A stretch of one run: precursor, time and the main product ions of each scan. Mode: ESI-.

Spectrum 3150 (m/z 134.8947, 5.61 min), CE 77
mz,intensity
134.8947,100
99.9258,14
66.0096,3
92.0254,3
65.0147,2
43.9452,2

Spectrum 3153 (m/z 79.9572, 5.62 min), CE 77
mz,intensity
79.9574,100
60.9887,1
40.0644,1

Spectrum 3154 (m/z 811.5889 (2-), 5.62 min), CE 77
mz,intensity
249.0221,100
499.0508,60
624.0654,23
271.0043,8
374.0361,5
250.0245,5
411.9843,5
499.0932,5

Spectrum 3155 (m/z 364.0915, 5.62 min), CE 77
mz,intensity
124.0075,100
79.9574,38

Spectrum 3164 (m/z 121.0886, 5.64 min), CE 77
mz,intensity
121.0886,100
121.0298,1

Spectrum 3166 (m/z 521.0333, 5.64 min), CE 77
mz,intensity
124.0074,100
79.9574,49
271.0042,39

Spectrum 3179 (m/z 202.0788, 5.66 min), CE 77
mz,intensity
121.0885,100
59.0139,31

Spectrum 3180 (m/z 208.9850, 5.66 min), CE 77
mz,intensity
124.0075,100
61.9884,48
79.9574,31

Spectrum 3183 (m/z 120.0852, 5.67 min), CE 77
mz,intensity
120.0853,100
76.0396,47
75.0363,44
79.9574,7
57.0258,3
58.0290,3

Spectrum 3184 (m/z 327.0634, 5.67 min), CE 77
mz,intensity
124.0075,100
79.9574,39
61.9884,5

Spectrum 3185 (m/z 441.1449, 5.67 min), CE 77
mz,intensity
124.0075,100
79.9574,34

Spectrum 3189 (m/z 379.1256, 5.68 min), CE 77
mz,intensity
61.9883,100

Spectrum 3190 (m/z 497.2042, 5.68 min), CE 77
mz,intensity
180.0666,100
163.0401,9

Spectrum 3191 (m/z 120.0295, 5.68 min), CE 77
mz,intensity
76.0396,100
75.0362,95
120.0295,14
57.0257,7
58.0290,7
79.9574,5

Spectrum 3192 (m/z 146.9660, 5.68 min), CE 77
mz,intensity
61.9884,100
74.0248,9
117.0387,5
85.0489,5

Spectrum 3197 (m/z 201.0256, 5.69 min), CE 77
mz,intensity
59.0139,100
201.0256,13
157.0357,5

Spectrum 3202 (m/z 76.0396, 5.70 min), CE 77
mz,intensity
76.0396,100
58.0290,7
61.0120,1

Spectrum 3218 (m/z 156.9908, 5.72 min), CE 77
mz,intensity
59.0138,100
112.9226,14

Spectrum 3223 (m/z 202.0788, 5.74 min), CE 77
mz,intensity
59.0138,100
121.0885,65
61.9883,13
159.0333,4

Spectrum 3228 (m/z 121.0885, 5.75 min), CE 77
mz,intensity
121.0886,100
76.0396,9
58.0290,1

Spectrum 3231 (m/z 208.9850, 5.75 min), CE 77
mz,intensity
124.0074,100
61.9883,47
79.9574,34
121.0296,6

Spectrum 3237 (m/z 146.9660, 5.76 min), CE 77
mz,intensity
61.9883,100

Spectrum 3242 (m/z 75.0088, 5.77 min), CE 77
mz,intensity
75.0088,100
57.0257,24

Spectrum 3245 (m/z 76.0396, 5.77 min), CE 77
mz,intensity
76.0396,100
58.0290,5

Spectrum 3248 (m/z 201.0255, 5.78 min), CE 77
mz,intensity
59.0138,100
201.0254,12
157.0356,5

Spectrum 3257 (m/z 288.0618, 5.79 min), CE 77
mz,intensity
111.0201,100
112.0234,80
150.0423,59
190.0372,19
124.0075,12
61.9884,9
207.0638,7

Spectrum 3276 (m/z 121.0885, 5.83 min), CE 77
mz,intensity
121.0886,100
76.0396,10
58.0290,1

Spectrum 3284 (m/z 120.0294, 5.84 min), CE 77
mz,intensity
76.0396,100
75.0362,100
120.0294,17
58.0290,7
57.0256,7
61.9883,6

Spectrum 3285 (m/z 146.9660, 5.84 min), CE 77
mz,intensity
61.9883,100

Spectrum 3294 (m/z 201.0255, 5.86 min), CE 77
mz,intensity
59.0138,100
201.0255,12
157.0356,7
61.9884,6

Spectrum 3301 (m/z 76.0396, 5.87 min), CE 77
mz,intensity
76.0396,100
58.0290,7
49.0536,1
50.4782,1
46.9422,1
58.7304,1
46.3108,1
42.3271,1
43.1748,1
51.7316,1
48.9067,1

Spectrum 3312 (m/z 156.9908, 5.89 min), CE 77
mz,intensity
59.0138,100

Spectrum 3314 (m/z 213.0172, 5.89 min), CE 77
mz,intensity
197.9917,100
168.9889,77
130.9267,57
115.0596,56
108.0127,51
93.0861,46
180.8935,46
112.8657,41

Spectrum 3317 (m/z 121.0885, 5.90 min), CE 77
mz,intensity
121.0885,100
76.0396,6
61.0205,1

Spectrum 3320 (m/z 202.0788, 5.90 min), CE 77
mz,intensity
59.0138,100
121.0888,17
174.9934,6
89.0904,6
61.9883,6
159.0335,6
137.9406,6
112.8649,6

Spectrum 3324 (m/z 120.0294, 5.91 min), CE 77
mz,intensity
76.0396,100
75.0362,96
120.0294,15
58.0290,7
57.0257,6

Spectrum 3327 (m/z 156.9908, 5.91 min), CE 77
mz,intensity
59.0139,100
61.0181,5

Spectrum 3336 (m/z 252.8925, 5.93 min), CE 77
mz,intensity
59.0139,100
150.0424,8
79.9573,5

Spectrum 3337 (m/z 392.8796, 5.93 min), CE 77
mz,intensity
59.0139,100
156.9909,21

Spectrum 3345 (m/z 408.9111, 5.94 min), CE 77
mz,intensity
59.0139,100
156.9909,40

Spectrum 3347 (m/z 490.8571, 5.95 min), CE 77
mz,intensity
59.0139,100
156.9909,38
294.9033,6

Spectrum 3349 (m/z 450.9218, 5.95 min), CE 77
mz,intensity
59.0139,100
156.9909,52

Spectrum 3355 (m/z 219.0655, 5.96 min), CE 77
mz,intensity
121.0886,100
59.0140,4

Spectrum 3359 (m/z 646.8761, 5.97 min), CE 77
mz,intensity
156.9909,100

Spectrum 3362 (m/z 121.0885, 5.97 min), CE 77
mz,intensity
121.0886,100
61.0205,1
42.0280,1

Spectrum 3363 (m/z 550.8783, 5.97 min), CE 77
mz,intensity
156.9909,100
59.0139,95
158.9888,21

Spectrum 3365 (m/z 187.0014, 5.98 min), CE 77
mz,intensity
89.0244,100

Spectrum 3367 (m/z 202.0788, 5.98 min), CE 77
mz,intensity
59.0139,100
94.8994,8
76.3310,8
100.2929,8
126.7168,8
75.1311,8
78.4834,7

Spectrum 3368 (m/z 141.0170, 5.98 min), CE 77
mz,intensity
59.0139,100

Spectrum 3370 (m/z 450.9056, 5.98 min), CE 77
mz,intensity
59.0139,100
156.9909,39
158.9889,11

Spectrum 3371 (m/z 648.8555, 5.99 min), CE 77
mz,intensity
156.9909,100
158.9888,14

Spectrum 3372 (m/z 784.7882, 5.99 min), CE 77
mz,intensity
156.9909,100
294.9031,77
392.8797,44
236.8615,7
334.8380,5

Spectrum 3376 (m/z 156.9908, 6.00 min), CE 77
mz,intensity
59.0139,100

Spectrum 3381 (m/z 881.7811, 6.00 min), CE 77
mz,intensity
156.9910,100
392.8797,93
294.9032,72
236.8611,21
238.8592,8
334.8393,7
336.8372,5

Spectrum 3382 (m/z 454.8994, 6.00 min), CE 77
mz,intensity
59.0139,100
156.9911,24
158.9892,15
228.1875,4

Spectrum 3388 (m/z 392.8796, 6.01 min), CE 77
mz,intensity
59.0139,100
156.9909,20

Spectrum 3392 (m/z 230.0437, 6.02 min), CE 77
mz,intensity
132.0667,100
61.0789,84
61.0825,81
88.0403,80
72.9347,77
61.9685,74

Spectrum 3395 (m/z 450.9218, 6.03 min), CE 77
mz,intensity
59.0138,100
156.9908,35

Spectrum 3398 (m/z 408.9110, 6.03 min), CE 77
mz,intensity
59.0139,100
156.9909,38

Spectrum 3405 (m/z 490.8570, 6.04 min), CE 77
mz,intensity
59.0138,100
156.9908,38
236.8614,8
238.8595,7
294.9023,6

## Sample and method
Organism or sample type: Mus musculus
Instrument: Thermo orbitrap exploris 240
Preparation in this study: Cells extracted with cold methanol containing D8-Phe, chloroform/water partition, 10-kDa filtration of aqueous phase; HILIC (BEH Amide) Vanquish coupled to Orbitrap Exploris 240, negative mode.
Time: 24 h
Genotype: control (empty vector)
Material: differentiated brown adipocytes
Treatment: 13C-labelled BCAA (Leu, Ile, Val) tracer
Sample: Cell
Project: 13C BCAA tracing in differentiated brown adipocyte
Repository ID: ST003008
